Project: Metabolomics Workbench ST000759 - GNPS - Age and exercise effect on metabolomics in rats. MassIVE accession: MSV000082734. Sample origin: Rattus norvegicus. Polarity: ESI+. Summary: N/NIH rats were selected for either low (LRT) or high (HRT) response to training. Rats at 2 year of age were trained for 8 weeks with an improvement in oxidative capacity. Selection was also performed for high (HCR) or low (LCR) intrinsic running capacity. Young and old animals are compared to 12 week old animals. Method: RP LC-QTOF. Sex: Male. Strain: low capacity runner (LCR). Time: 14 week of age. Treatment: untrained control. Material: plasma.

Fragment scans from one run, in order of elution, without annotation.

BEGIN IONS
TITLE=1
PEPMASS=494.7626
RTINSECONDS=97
88.113 100
165.026 5
183.044 16
184.073 41
229.015 12
375.157 23
431.188 8
432.185 32
435.173 49
464.279 8
476.313 17
477.191 34
493.211 17
END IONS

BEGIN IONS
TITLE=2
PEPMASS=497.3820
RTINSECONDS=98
60.084 2
86.098 7
87.101 2
104.108 31
105.111 12
125.000 11
166.063 4
184.073 100
185.076 50
258.111 4
259.114 2
313.274 3
314.279 12
420.259 6
479.334 89
495.764 7
END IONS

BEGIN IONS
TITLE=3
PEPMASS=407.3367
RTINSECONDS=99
84.082 2
85.101 7
88.116 15
89.058 6
89.064 14
95.086 3
98.985 21
133.084 39
155.009 81
195.122 11
239.152 87
286.969 14
324.208 7
347.187 45
347.207 10
365.198 15
407.341 100
END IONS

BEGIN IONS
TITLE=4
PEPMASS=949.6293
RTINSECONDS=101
427.359 2
478.330 3
496.338 100
534.306 3
535.299 3
545.344 3
887.524 8
949.622 48
END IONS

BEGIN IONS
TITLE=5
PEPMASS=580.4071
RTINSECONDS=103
104.108 2
184.073 11
504.345 8
522.355 100
580.408 14
END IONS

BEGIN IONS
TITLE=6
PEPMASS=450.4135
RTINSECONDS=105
59.061 3
88.113 86
433.151 13
433.174 4
433.213 6
450.415 100
END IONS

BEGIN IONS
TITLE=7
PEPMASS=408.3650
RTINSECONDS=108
57.072 2
71.086 2
88.111 3
89.060 2
113.131 2
133.086 3
149.022 65
167.034 10
195.122 18
251.048 3
261.153 3
279.163 9
325.204 2
326.215 4
363.313 6
391.284 46
391.341 4
408.367 100
END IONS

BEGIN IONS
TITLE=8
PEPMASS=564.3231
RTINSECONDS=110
100.114 13
119.086 6
133.065 5
220.124 5
223.151 5
235.148 32
237.163 4
263.124 2
279.124 6
313.134 5
331.145 18
383.191 2
413.197 11
465.222 15
546.327 3
547.270 16
547.297 2
564.320 100
END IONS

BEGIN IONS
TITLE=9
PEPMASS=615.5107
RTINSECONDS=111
89.060 14
90.064 3
133.086 32
134.089 8
177.112 17
178.115 7
221.138 5
222.142 3
265.165 3
327.200 3
328.204 3
371.229 4
372.230 4
415.254 72
416.258 100
533.341 3
598.460 24
613.524 4
END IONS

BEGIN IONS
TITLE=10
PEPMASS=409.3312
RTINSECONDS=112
149.025 12
150.027 4
151.074 8
163.075 6
165.091 13
177.090 10
179.105 7
191.101 5
193.122 5
209.120 4
219.138 5
251.168 6
265.175 5
279.195 8
293.211 5
373.304 5
392.288 8
409.329 100
END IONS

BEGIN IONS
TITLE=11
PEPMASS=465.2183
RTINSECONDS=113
119.085 8
131.087 4
195.042 5
197.070 8
213.053 12
220.123 30
222.135 4
223.149 7
225.066 9
235.147 100
237.164 24
259.011 21
281.110 6
299.118 8
313.137 14
331.143 48
405.192 6
409.118 4
END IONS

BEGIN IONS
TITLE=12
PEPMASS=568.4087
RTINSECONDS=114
104.107 3
184.073 13
492.344 8
510.355 100
568.406 14
END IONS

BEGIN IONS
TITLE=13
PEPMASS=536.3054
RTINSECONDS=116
104.107 4
117.012 2
124.999 2
165.029 4
183.040 10
184.071 57
229.002 25
353.311 2
379.108 7
435.166 100
476.261 3
491.231 26
518.358 10
END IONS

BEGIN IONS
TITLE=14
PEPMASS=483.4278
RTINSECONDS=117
89.061 22
90.064 5
104.107 5
133.086 30
134.089 10
177.111 15
178.115 7
184.074 3
195.123 4
239.148 4
240.153 3
283.175 99
284.179 100
466.383 60
END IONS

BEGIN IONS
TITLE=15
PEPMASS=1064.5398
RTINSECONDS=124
531.273 13
576.326 100
1064.536 13
END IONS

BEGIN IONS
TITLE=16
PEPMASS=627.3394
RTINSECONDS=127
97.076 24
139.125 8
184.081 3
219.178 2
231.168 3
301.212 2
371.224 6
525.366 5
526.382 5
531.260 2
567.336 3
569.237 1
569.361 2
592.494 1
609.445 3
610.229 3
610.270 7
627.338 100
END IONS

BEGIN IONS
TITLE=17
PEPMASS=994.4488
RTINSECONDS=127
321.026 2
377.092 22
433.153 36
489.216 100
506.243 33
865.300 10
921.364 8
977.424 7
994.450 47
END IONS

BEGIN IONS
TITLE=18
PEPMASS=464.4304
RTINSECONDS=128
88.112 73
171.139 2
292.300 33
310.308 25
390.266 3
390.294 4
446.302 20
447.109 2
447.313 5
464.430 100
END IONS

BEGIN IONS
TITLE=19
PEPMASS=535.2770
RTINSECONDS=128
184.073 3
244.997 5
279.229 15
295.193 8
321.033 6
322.029 5
355.217 6
377.092 12
378.099 17
433.154 29
434.158 100
475.290 6
476.225 2
490.224 10
490.305 2
524.362 2
524.378 6
535.279 85
END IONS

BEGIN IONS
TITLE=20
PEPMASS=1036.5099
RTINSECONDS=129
119.085 4
307.115 3
397.200 6
411.183 3
531.275 100
547.270 3
548.300 44
1036.513 39
END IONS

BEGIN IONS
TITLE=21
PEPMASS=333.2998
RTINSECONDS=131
59.063 4
71.083 4
89.055 7
89.064 10
98.981 3
133.084 30
149.049 3
150.061 3
151.096 100
176.989 7
185.129 7
190.024 11
291.143 13
316.263 21
333.304 58
END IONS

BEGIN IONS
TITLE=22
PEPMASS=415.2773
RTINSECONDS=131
295.195 100
355.214 20
415.282 31
END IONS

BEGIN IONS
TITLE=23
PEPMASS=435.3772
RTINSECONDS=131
59.063 19
102.126 3
119.085 1
127.086 2
165.043 1
183.040 6
198.122 2
228.997 12
279.209 1
321.022 1
352.171 2
377.186 3
377.208 1
379.097 5
399.348 3
417.346 5
418.232 1
435.379 100
END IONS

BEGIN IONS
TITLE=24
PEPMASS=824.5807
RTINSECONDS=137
104.108 2
465.235 11
487.277 11
524.372 4
546.351 57
547.346 1
554.820 1
562.327 3
562.345 2
563.331 2
568.339 6
617.202 2
720.309 4
720.364 1
765.464 1
824.575 100
END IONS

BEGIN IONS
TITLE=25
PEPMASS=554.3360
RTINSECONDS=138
104.107 7
147.018 6
162.945 2
184.072 4
321.027 26
377.092 62
433.157 22
447.213 4
487.276 14
494.183 2
496.337 27
498.347 4
502.784 2
503.262 2
503.271 3
537.194 100
546.360 27
554.336 68
END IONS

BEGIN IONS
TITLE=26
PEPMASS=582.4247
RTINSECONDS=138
104.108 3
184.074 12
506.362 8
524.372 100
582.425 14
END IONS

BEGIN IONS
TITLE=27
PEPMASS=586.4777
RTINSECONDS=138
89.062 2
133.086 5
134.090 2
177.112 2
178.115 1
179.119 1
283.173 1
284.182 1
327.193 1
329.204 1
371.229 5
372.231 14
373.234 13
528.390 2
555.343 1
556.338 1
569.459 5
586.481 100
END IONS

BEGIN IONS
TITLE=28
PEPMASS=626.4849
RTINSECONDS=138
104.108 3
184.072 7
507.354 4
507.380 2
524.369 33
525.374 100
526.374 5
527.381 4
566.299 2
609.230 3
END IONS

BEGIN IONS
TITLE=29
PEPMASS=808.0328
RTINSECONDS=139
487.279 20
546.354 100
562.322 2
808.031 28
END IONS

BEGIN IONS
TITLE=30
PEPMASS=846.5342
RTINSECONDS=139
104.108 13
173.160 5
184.074 8
487.272 30
508.312 5
524.369 61
525.384 6
546.350 100
547.358 29
562.331 17
564.321 7
564.350 11
683.249 4
816.012 9
816.026 9
816.475 5
816.516 40
817.015 5
END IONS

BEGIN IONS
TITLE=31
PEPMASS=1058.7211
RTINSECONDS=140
487.276 1
506.361 1
524.371 8
538.389 1
546.352 5
797.036 1
1047.736 33
1055.333 1
1058.719 100
END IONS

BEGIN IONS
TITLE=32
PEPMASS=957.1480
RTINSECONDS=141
104.107 5
487.275 8
546.353 47
547.361 1
560.378 2
562.320 1
562.351 2
786.485 4
816.020 21
816.503 3
860.629 2
901.469 3
937.521 1
957.144 100
END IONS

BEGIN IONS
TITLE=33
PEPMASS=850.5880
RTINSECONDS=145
465.236 13
487.282 11
524.374 1
546.354 57
568.334 7
850.589 100
END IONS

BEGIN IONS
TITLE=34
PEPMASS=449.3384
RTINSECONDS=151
59.063 70
431.355 2
449.337 100
END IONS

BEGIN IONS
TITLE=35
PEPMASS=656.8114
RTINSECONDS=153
337.023 2
525.179 7
526.182 4
527.186 9
581.239 28
582.244 8
583.247 34
584.247 3
637.305 69
638.313 4
639.311 100
640.317 5
654.332 10
656.809 24
END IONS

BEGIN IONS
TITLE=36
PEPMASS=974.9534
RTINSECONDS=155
581.240 13
637.303 100
638.304 10
639.305 6
640.311 3
654.332 17
655.332 3
659.286 74
660.291 2
966.440 4
974.956 77
END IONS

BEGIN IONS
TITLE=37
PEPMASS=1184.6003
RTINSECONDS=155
119.085 3
397.199 5
411.180 3
531.273 100
548.300 13
637.303 6
654.332 2
1184.595 44
END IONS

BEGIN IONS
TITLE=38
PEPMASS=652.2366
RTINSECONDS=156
184.072 8
592.228 3
635.292 100
637.278 2
637.317 3
644.328 2
END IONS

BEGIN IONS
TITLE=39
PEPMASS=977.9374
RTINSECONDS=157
659.288 76
659.786 5
660.291 37
977.938 100
END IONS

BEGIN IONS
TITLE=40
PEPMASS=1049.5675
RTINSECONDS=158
413.266 54
413.323 24
659.286 45
929.526 1
989.556 1
1049.565 100
END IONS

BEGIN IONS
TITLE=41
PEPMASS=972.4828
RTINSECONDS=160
581.243 14
637.305 100
654.332 30
972.479 27
END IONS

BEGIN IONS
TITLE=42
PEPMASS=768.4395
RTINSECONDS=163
132.073 3
132.138 32
163.038 3
238.152 5
238.189 2
370.310 3
377.324 3
378.229 4
553.255 6
553.273 7
554.258 12
575.441 5
602.133 3
613.269 3
669.333 13
706.337 2
751.484 3
768.439 100
END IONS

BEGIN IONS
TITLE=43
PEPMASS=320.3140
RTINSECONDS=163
89.061 34
102.127 3
107.071 100
200.062 3
243.121 2
303.290 78
320.317 42
END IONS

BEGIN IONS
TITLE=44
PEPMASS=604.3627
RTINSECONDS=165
74.097 22
88.113 1
119.084 3
133.064 1
214.154 2
263.127 1
299.148 1
397.204 2
397.296 2
411.174 2
461.214 1
487.257 1
487.283 1
531.277 22
546.340 2
546.365 3
587.351 1
604.364 100
END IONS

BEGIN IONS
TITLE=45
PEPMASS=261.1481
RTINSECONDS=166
96.958 13
98.977 100
99.978 27
140.005 27
140.995 3
141.036 18
143.054 3
158.990 3
159.030 32
159.112 13
160.043 6
178.027 7
200.058 4
201.066 4
216.132 11
244.121 4
END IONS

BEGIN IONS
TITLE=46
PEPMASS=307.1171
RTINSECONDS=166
84.079 5
88.113 5
98.978 44
102.128 76
102.139 23
121.099 11
133.062 9
177.095 7
187.028 100
219.175 30
223.119 15
233.227 31
247.092 49
248.148 24
265.159 38
290.156 96
290.276 9
307.120 27
END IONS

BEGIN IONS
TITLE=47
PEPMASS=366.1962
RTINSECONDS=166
88.113 33
151.099 4
198.121 3
201.044 10
223.112 9
279.093 100
282.182 10
331.278 4
349.191 2
349.287 5
349.307 2
END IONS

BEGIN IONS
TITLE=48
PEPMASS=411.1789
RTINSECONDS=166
59.070 2
88.113 6
88.117 3
102.091 2
102.125 4
133.067 39
151.026 5
184.035 2
215.110 5
223.106 6
244.896 6
261.114 10
324.196 7
329.024 4
393.340 5
394.294 22
411.180 100
END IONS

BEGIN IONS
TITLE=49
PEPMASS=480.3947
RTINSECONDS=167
88.113 66
89.116 23
90.118 2
223.065 2
239.150 4
281.048 4
361.983 2
372.974 2
414.268 2
480.396 100
END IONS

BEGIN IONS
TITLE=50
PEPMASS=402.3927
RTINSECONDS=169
55.056 20
88.111 38
88.116 17
100.112 100
102.130 5
109.095 10
129.054 21
283.256 35
319.149 8
342.089 42
342.265 34
349.300 9
367.313 26
367.361 44
385.241 45
385.282 27
385.304 63
402.394 98
END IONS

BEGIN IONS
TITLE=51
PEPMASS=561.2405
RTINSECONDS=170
104.107 2
105.111 1
146.980 1
356.323 1
501.268 1
501.294 2
502.298 14
505.174 1
544.274 1
559.453 2
561.235 100
END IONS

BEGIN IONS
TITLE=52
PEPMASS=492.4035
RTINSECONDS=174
100.112 2
102.128 100
163.015 3
251.047 2
363.172 6
419.230 4
433.271 9
475.293 9
492.403 55
END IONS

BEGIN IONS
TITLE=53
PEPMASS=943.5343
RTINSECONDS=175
413.265 17
553.255 100
943.532 35
END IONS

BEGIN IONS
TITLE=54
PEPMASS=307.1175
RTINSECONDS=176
84.080 10
88.116 13
89.116 26
98.978 17
102.130 54
127.083 8
134.097 8
144.980 13
187.026 100
187.066 9
206.132 20
224.104 23
231.019 16
247.042 8
263.017 39
265.132 17
290.133 41
307.114 43
END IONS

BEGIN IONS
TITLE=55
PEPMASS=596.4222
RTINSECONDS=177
88.110 4
123.042 11
147.043 4
361.312 2
403.358 100
403.393 3
427.363 14
447.331 3
536.292 5
543.355 23
543.376 8
543.465 3
561.385 4
561.489 22
561.525 4
579.391 10
579.492 3
596.416 68
END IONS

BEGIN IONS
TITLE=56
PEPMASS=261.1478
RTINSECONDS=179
88.116 16
98.976 100
98.989 20
99.979 27
140.003 24
140.984 16
141.007 44
141.036 50
159.000 17
159.027 29
160.000 17
160.041 38
178.070 36
200.059 28
201.053 52
201.064 19
201.109 32
244.105 16
END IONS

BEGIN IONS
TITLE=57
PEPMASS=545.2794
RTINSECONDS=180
144.945 2
165.031 4
183.042 14
229.001 32
379.108 10
435.169 100
545.281 42
END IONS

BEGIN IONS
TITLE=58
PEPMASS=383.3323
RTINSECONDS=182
323.226 100
383.331 37
END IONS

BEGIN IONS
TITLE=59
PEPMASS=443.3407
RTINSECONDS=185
309.211 14
323.226 100
383.246 22
END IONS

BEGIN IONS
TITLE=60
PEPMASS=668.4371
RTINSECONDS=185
309.210 41
310.212 26
323.226 59
324.193 2
324.230 50
383.247 6
384.248 9
607.498 12
608.498 100
650.507 2
668.433 7
END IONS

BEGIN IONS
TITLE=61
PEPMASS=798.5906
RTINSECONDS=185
149.023 19
167.033 6
261.148 3
279.158 8
391.285 100
408.308 4
798.586 17
END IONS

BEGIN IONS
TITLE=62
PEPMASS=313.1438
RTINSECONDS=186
65.042 4
91.055 69
149.023 100
176.110 3
205.089 31
222.117 3
239.068 9
295.310 7
313.147 63
END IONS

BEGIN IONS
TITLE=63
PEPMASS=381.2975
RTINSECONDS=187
59.063 1
143.152 1
157.099 1
194.095 1
297.155 1
298.173 1
321.103 1
323.225 12
364.312 1
381.296 100
END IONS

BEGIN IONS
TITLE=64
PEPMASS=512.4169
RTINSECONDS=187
59.063 6
60.066 1
89.060 4
133.084 9
147.077 1
177.110 5
185.076 1
221.115 1
221.137 2
239.143 1
283.169 3
327.204 40
461.343 1
477.310 3
495.383 6
495.432 1
512.412 100
END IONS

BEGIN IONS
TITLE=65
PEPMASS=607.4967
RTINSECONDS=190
322.204 2
323.226 99
341.239 3
547.240 4
607.494 100
END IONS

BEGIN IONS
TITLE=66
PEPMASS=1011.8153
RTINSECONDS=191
309.211 4
383.248 2
401.253 2
635.491 3
653.502 2
667.518 88
727.539 12
951.707 2
951.788 3
1011.813 100
END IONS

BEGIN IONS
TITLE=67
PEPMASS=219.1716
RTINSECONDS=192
54.988 6
71.954 2
98.976 100
119.086 3
121.102 3
133.101 4
145.102 2
158.997 14
159.033 43
161.133 2
203.144 23
219.174 92
END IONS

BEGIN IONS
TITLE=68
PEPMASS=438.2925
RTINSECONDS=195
113.000 14
133.086 3
149.022 5
150.027 4
151.027 2
169.025 68
239.149 12
392.290 3
393.292 10
402.333 3
421.271 100
421.351 8
438.298 29
END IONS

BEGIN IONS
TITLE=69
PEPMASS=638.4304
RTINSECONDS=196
59.063 17
353.186 1
354.191 1
526.217 1
581.274 1
582.279 4
621.310 1
636.388 1
638.426 100
END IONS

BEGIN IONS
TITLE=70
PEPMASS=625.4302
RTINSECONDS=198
215.141 1
235.085 1
235.103 1
235.180 1
370.123 1
413.269 5
507.288 2
509.179 5
509.211 3
521.187 1
521.209 3
552.418 1
563.194 1
563.269 2
565.245 27
565.319 1
607.503 1
625.431 100
END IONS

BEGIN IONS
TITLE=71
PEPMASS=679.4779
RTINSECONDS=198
100.112 5
184.075 12
185.077 3
396.288 1
529.374 1
531.279 1
559.194 2
578.415 3
619.173 2
619.206 1
619.246 3
619.472 3
679.475 100
END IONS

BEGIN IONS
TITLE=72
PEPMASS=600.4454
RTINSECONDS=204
89.060 11
104.110 5
133.064 6
133.085 15
177.091 100
221.142 6
371.234 5
415.250 78
540.272 4
541.326 41
583.360 8
583.453 7
598.528 4
END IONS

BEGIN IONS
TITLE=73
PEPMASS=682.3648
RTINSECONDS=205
59.063 2
119.086 5
133.063 4
237.159 2
397.200 3
411.187 2
429.195 1
519.288 2
531.270 9
545.231 2
581.268 2
608.261 4
622.177 2
637.303 7
637.334 12
637.376 2
665.347 23
682.370 100
END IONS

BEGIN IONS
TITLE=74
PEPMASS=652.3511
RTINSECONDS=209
88.113 15
261.112 1
367.269 1
368.278 1
413.268 1
635.521 1
652.351 100
END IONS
